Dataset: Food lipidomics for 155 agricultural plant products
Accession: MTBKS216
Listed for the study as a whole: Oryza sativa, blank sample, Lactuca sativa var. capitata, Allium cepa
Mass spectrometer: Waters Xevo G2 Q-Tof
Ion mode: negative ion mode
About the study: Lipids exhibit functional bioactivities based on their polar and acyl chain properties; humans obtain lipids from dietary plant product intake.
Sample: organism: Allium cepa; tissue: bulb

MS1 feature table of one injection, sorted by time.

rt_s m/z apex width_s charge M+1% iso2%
339 968.599 3.8e2 3 - - -
339 955.583 2.9e2 1 - - -
339 767.428 2.5e2 2 - - -
340 828.578 3.2e2 3 - - -
340 255.824 2.5e2 1 - - -
340 150.066 2.1e2 2 - - -
340 697.619 1.7e2 1 - - -
340 101.931 1.7e2 2 - - -
340 845.611 4.8e2 3 - - -
340 858.623 3.3e2 2 - - -
340 804.574 2.2e2 4 - - -
340 123.055 1.9e2 5 - - -
340 978.745 5.1e2 3 - - -
340 221.842 3.3e2 3 - - -
340 990.569 2.9e2 1 - - -
340 200.858 2.4e2 1 - - -
340 257.821 2.4e2 4 - - -
341 142.886 2.6e2 2 - - -
341 830.597 1.9e2 2 - - -
341 716.597 5.7e2 5 - - -
341 1074.705 5.0e2 3 - - -
341 873.641 2.7e2 2 - - -
341 1076.656 2.6e2 4 - - -
341 671.462 4.4e2 2 - - -
341 756.448 3.1e2 2 - - -
341 831.640 2.1e2 2 - - -
342 1075.697 3.3e2 1 - - -
342 159.978 2.4e2 1 - - -
342 324.713 1.7e2 4 - - -
342 142.881 4.1e2 4 - - -
342 187.944 3.5e2 5 - - -
342 148.051 2.1e2 3 - - -
342 696.623 2.0e2 2 - - -
343 726.613 5.5e2 2 - - -
343 144.881 3.6e2 6 - - -
343 906.672 6.2e2 5 - - -
343 670.460 5.7e2 5 - - -
343 798.609 4.0e2 1 - - -
343 136.056 2.7e2 2 - - -
343 1102.713 2.5e2 1 - - -
343 159.972 2.8e2 3 - - -
343 970.541 2.8e2 4 - - -
343 101.935 2.8e2 5 - - -
344 124.051 2.4e2 4 - - -
344 1062.709 2.0e2 4 - - -
344 1005.775 5.5e2 4 1 36 -
344 968.669 4.9e2 4 - - -
344 908.673 4.6e2 3 - - -
344 933.721 2.4e2 4 - - -
344 1071.735 2.4e2 3 - - -
344 934.708 2.2e2 5 - - -
345 199.805 3.9e2 4 - - -
345 933.687 3.9e2 4 - - -
345 144.878 2.6e2 4 - - -
346 1070.748 3.6e2 5 - - -
346 797.604 3.3e2 5 - - -
346 1030.692 2.7e2 5 - - -
346 1122.697 2.5e2 4 - - -
346 893.615 2.2e2 2 - - -
346 910.562 2.4e2 4 - - -
347 261.886 2.0e2 2 - - -
347 872.630 6.1e2 6 - - -
347 693.451 5.5e2 1 - - -
347 845.617 5.1e2 4 - - -
347 231.925 4.4e2 3 - - -
347 1074.729 5.6e2 5 - - -
347 485.280 5.4e2 2 - - -
347 858.658 5.0e2 3 - - -
347 322.716 4.7e2 2 - - -
347 968.593 4.1e2 4 1 38 -
348 671.462 5.4e2 4 - - -
348 219.847 4.5e2 7 - - -
348 673.481 2.2e2 2 - - -
348 1066.697 1.9e2 3 - - -
348 557.453 3.9e2 2 - - -
348 106.042 2.7e2 2 - - -
348 1070.713 1.9e2 2 - - -
348 221.844 3.2e2 2 - - -
348 697.478 2.6e2 6 - - -
349 859.618 4.3e2 7 - - -
349 1075.732 4.0e2 2 - - -
349 1074.762 2.6e2 2 - - -
349 1008.731 2.8e2 3 - - -
349 1062.721 2.5e2 3 - - -
349 120.053 2.0e2 2 - - -
349 791.422 1.9e2 3 - - -
349 1101.740 2.3e2 3 - - -
350 828.572 3.9e2 2 - - -
350 123.051 3.6e2 2 - - -
350 695.474 4.0e2 2 1 45 -
350 187.942 3.3e2 2 - - -
350 692.442 2.7e2 4 - - -
350 324.717 1.8e2 4 - - -
350 219.842 5.9e2 2 - - -
350 320.716 4.7e2 5 - - -
350 136.052 1.9e2 3 - - -
350 869.629 4.4e2 3 - - -
350 970.566 3.1e2 2 - - -
351 698.622 5.2e2 3 - - -
351 142.885 2.5e2 3 - - -
351 288.758 2.1e2 3 - - -
351 688.585 2.1e2 3 - - -
351 124.054 2.0e2 2 - - -
351 991.759 5.5e2 2 - - -
351 688.600 4.3e2 3 - - -
351 814.629 5.8e2 1 - - -
351 859.647 3.7e2 2 - - -
351 134.036 2.6e2 4 - - -
351 729.635 2.0e2 2 - - -
351 137.040 2.8e2 1 - - -
351 719.616 2.2e2 3 - - -
352 952.744 5.4e2 2 1 48 -
352 199.811 3.1e2 2 - - -
352 694.458 2.1e2 4 - - -
352 698.633 6.3e2 3 - - -
352 990.751 6.2e2 4 - - -
352 106.039 3.0e2 2 - - -
352 968.580 5.8e2 2 - - -
352 884.650 3.5e2 1 - - -
352 847.612 3.0e2 4 - - -
352 746.632 2.0e2 3 - - -
352 845.622 1.9e2 2 - - -
352 899.586 2.9e2 2 - - -
352 124.047 1.9e2 2 - - -
353 844.602 5.8e2 7 - - -
353 728.639 4.9e2 2 1 64 -
353 219.848 4.5e2 4 - - -
353 832.636 4.1e2 3 - - -
353 199.805 3.4e2 2 - - -
353 1004.740 3.3e2 1 - - -
353 123.055 2.8e2 2 - - -
353 848.641 2.6e2 3 - - -
353 868.620 2.2e2 3 - - -
353 856.609 5.9e2 3 - - -
353 322.717 3.2e2 3 - - -
353 859.638 3.1e2 3 - - -
353 683.639 2.0e2 2 - - -
353 159.976 5.4e2 1 - - -
353 693.449 4.0e2 6 - - -
353 715.622 3.6e2 3 - - -
353 712.637 3.4e2 3 - - -
353 200.857 2.1e2 3 - - -
353 991.737 1.9e2 4 - - -
353 899.714 1.8e2 4 - - -
353 116.929 1.7e2 3 - - -
353 832.646 2.1e2 1 - - -
353 696.465 2.1e2 5 - - -
354 698.626 4.3e2 2 - - -
354 969.584 3.2e2 4 - - -
354 976.747 1.8e2 4 - - -
354 137.035 1.7e2 3 - - -
354 821.598 4.5e2 4 1 48 -
354 1100.722 2.1e2 2 - - -
354 692.435 2.0e2 3 - - -
354 901.684 4.4e2 2 - - -
354 672.478 3.2e2 2 - - -
354 139.002 2.5e2 3 - - -
355 845.644 4.7e2 2 - - -
355 219.843 3.8e2 8 - - -
355 146.882 2.9e2 1 - - -
355 174.956 2.4e2 2 - - -
355 890.674 1.8e2 3 - - -
355 898.702 6.1e2 4 - - -
355 955.606 2.0e2 2 - - -
355 762.595 3.7e2 2 - - -
355 835.618 3.5e2 2 - - -
355 804.576 2.2e2 2 - - -
355 902.668 3.6e2 2 - - -
355 160.842 3.2e2 4 - - -
356 845.664 6.0e2 2 - - -
356 826.602 3.6e2 2 - - -
356 926.682 3.2e2 2 - - -
356 889.672 1.8e2 4 - - -
356 701.604 5.2e2 5 - - -
356 219.946 2.7e2 4 - - -
356 952.735 2.1e2 3 - - -
357 322.715 4.3e2 3 - - -
357 935.616 2.8e2 4 - - -
357 1076.719 5.7e2 6 - - -
357 1047.731 4.7e2 5 - - -
357 897.678 2.1e2 5 - - -
358 144.882 3.9e2 10 - - -
358 901.657 3.1e2 7 - - -
358 1046.730 2.5e2 4 - - -
358 695.466 4.5e2 6 - - -
359 142.884 3.1e2 5 - - -
359 856.598 5.8e2 2 - - -
359 159.976 3.8e2 5 - - -
359 1079.693 3.7e2 4 - - -
359 162.842 1.7e2 3 - - -
360 587.499 5.7e2 5 - - -
360 587.510 5.0e2 5 - - -
361 670.455 5.6e2 16 - - -
361 115.920 4.2e2 5 - - -
361 1073.760 2.3e2 7 - - -
361 324.708 2.3e2 5 - - -
362 895.618 3.1e2 5 - - -
362 162.840 2.2e2 5 - - -
362 1165.610 1.9e2 4 - - -
363 671.472 5.1e2 5 - - -
363 322.714 2.9e2 7 - - -
363 199.804 2.2e2 6 - - -
363 968.755 2.1e2 4 - - -
363 845.633 5.4e2 2 - - -
363 1104.710 5.1e2 7 - - -
363 966.752 4.8e2 4 - - -
363 843.590 2.7e2 7 - - -
364 1105.692 4.6e2 7 - - -
364 924.593 3.4e2 4 - - -
364 560.468 5.1e2 4 - - -
364 967.763 4.7e2 6 - - -
364 1124.700 3.3e2 7 - - -
365 221.843 2.9e2 4 - - -
365 925.615 2.4e2 3 - - -
365 1089.745 2.3e2 2 - - -
365 968.583 6.1e2 3 - - -
365 1065.700 4.8e2 3 - - -
365 693.445 4.4e2 6 - - -
365 752.669 4.1e2 2 - - -
365 106.043 3.0e2 3 - - -
365 884.576 2.3e2 5 - - -
366 946.592 1.8e2 2 - - -
366 814.638 5.5e2 5 - - -
366 667.650 3.6e2 5 - - -
366 780.633 3.1e2 3 - - -
366 767.404 1.9e2 3 - - -
366 750.673 5.0e2 4 - - -
367 195.814 5.5e2 3 - - -
367 124.048 2.6e2 2 - - -
367 485.278 2.9e2 5 - - -
367 1011.748 2.6e2 3 - - -
367 123.056 2.1e2 4 - - -
367 136.051 1.9e2 7 - - -
368 843.607 1.9e2 5 - - -
368 221.838 4.4e2 2 - - -
368 1031.790 4.1e2 4 - - -
368 754.652 2.4e2 3 - - -
369 320.719 5.0e2 3 - - -
369 696.458 2.1e2 3 - - -
369 672.469 1.9e2 5 - - -
369 877.656 5.2e2 3 - - -
369 992.761 4.6e2 5 - - -
369 134.893 2.3e2 4 - - -
370 195.809 2.8e2 3 - - -
370 159.977 2.6e2 6 - - -
370 954.749 5.7e2 6 1 58 -
370 691.431 5.3e2 3 - - -
370 322.710 2.6e2 3 - - -
371 873.697 2.6e2 2 - - -
371 616.531 2.5e2 5 - - -
371 856.596 1.8e2 5 - - -
371 911.624 3.7e2 3 - - -
371 724.642 2.1e2 6 - - -
371 1224.838 1.8e2 5 - - -
372 1223.816 3.0e2 3 - - -
372 137.029 2.3e2 3 - - -
372 874.687 2.1e2 5 - - -
373 1005.761 5.0e2 3 - - -
373 144.879 4.0e2 3 - - -
373 137.010 2.1e2 7 - - -
373 697.477 1.7e2 3 - - -
373 978.745 2.0e2 4 - - -
373 844.602 3.5e2 7 - - -
374 671.461 6.1e2 10 - - -
374 101.931 3.4e2 4 - - -
374 134.890 3.3e2 3 - - -
374 1005.752 2.9e2 4 - - -
375 1078.742 5.4e2 5 1 39 -
375 1048.758 3.1e2 5 - - -
375 106.040 2.9e2 3 - - -
375 261.895 2.6e2 4 - - -
375 1092.765 1.9e2 5 - - -
375 1080.714 5.1e2 4 - - -
375 1066.752 2.1e2 2 - - -
375 324.710 1.8e2 3 - - -
375 872.646 6.0e2 3 - - -
375 983.780 5.1e2 3 - - -
376 477.462 5.9e2 4 - - -
376 123.057 2.8e2 7 - - -
376 804.583 1.7e2 3 - - -
376 477.470 5.9e2 3 - - -
376 1101.761 2.3e2 6 - - -
377 670.462 3.3e2 6 - - -
377 478.466 3.1e2 3 - - -
377 324.718 1.7e2 2 - - -
377 219.846 5.4e2 15 - - -
377 691.428 4.5e2 3 - - -
377 174.954 1.7e2 6 - - -
377 914.686 5.0e2 2 1 56 -
377 902.670 4.8e2 5 - - -
378 195.809 5.8e2 8 - - -
378 1074.761 2.8e2 4 - - -
378 1105.759 5.2e2 4 - - -
378 142.882 4.5e2 4 - - -
378 451.460 1.8e2 4 - - -
379 841.654 2.7e2 7 - - -
379 157.931 2.6e2 5 - - -
380 1009.786 6.3e2 5 - - -
380 897.631 2.8e2 2 - - -
380 727.671 4.1e2 6 - - -
381 744.662 3.2e2 2 - - -
381 1106.714 3.1e2 2 - - -
381 672.474 2.1e2 3 - - -
381 1075.777 1.9e2 2 - - -
381 187.944 1.9e2 3 - - -
381 148.051 3.5e2 2 - - -
381 767.412 2.5e2 3 - - -
381 159.974 2.5e2 4 - - -
381 1004.774 2.1e2 2 - - -
381 726.662 4.7e2 4 - - -
381 1126.713 3.0e2 5 - - -
382 926.613 4.4e2 3 - - -
382 896.666 4.3e2 2 - - -
382 691.438 3.7e2 5 - - -
382 1199.824 2.8e2 3 - - -
382 716.628 2.7e2 2 - - -
382 142.879 4.7e2 2 - - -
382 843.568 3.6e2 2 - - -
382 221.843 3.2e2 5 - - -
382 873.660 3.2e2 2 - - -
382 968.597 2.6e2 2 - - -
382 718.643 1.7e2 1 - - -
382 1104.738 3.1e2 3 - - -
382 696.469 2.4e2 3 - - -
382 1199.848 2.2e2 4 1 116 -
383 320.712 4.0e2 3 - - -
383 182.833 3.5e2 1 - - -
383 142.885 3.1e2 2 - - -
383 144.881 4.4e2 8 - - -
383 693.435 3.7e2 2 - - -
383 670.450 3.2e2 4 - - -
383 1064.753 2.2e2 1 - - -
383 257.818 1.9e2 2 - - -
383 695.460 3.2e2 3 - - -
383 159.977 2.7e2 2 - - -
383 139.005 2.7e2 2 - - -
384 322.717 4.5e2 5 - - -
384 826.613 5.4e2 2 - - -
384 896.653 3.8e2 2 - - -
384 928.594 4.2e2 2 - - -
384 844.623 3.3e2 3 - - -
384 843.588 2.7e2 2 - - -
384 150.068 2.3e2 4 - - -
384 261.996 2.0e2 2 - - -
384 137.034 1.8e2 2 - - -
385 221.841 6.1e2 2 - - -
385 948.564 4.0e2 1 - - -
385 1225.866 2.2e2 1 - - -
385 728.633 3.8e2 3 - - -
385 755.648 3.4e2 4 - - -
385 137.010 2.3e2 2 - - -
385 174.956 1.9e2 2 - - -
385 693.449 3.1e2 5 1 63 -
385 697.471 2.5e2 10 - - -
385 124.050 2.0e2 3 - - -
385 1227.834 1.7e2 2 - - -
386 1215.824 3.2e2 2 - - -
386 127.052 3.2e2 2 - - -
386 968.594 3.0e2 2 - - -
386 995.787 3.0e2 2 - - -
386 257.817 2.8e2 1 - - -
386 182.839 1.8e2 2 - - -
386 738.672 5.0e2 2 - - -
386 969.590 3.4e2 1 - - -
386 1225.843 5.2e2 2 - - -
386 672.470 5.0e2 3 - - -
386 728.614 4.5e2 2 - - -
386 1034.826 3.3e2 3 - - -
386 980.774 2.8e2 2 - - -
386 101.933 1.8e2 2 - - -
387 872.632 5.4e2 5 - - -
387 1227.866 3.9e2 2 - - -
387 1011.732 3.9e2 2 - - -
387 159.979 2.9e2 1 - - -
387 144.924 2.2e2 2 - - -
387 755.655 2.0e2 2 - - -
387 1008.787 1.7e2 3 - - -
388 288.758 3.3e2 1 - - -
388 159.974 2.2e2 3 - - -
388 873.644 3.4e2 4 - - -
388 324.721 1.7e2 2 - - -
388 144.883 5.3e2 1 - - -
388 767.413 1.7e2 2 - - -
389 1226.859 3.7e2 4 - - -
389 980.763 3.6e2 3 - - -
389 697.482 2.6e2 2 - - -
389 856.595 2.2e2 2 - - -
389 148.051 3.1e2 3 - - -
389 1215.831 2.8e2 2 - - -
389 318.720 2.0e2 4 - - -
389 106.042 3.0e2 3 - - -
389 844.611 2.6e2 3 - - -
389 694.462 2.6e2 2 - - -
389 1004.737 1.7e2 1 - - -
389 691.437 5.1e2 6 - - -
389 101.935 3.3e2 1 - - -
389 829.639 2.1e2 1 - - -
390 871.620 3.9e2 2 - - -
390 696.470 2.0e2 4 - - -
390 673.479 1.9e2 2 - - -
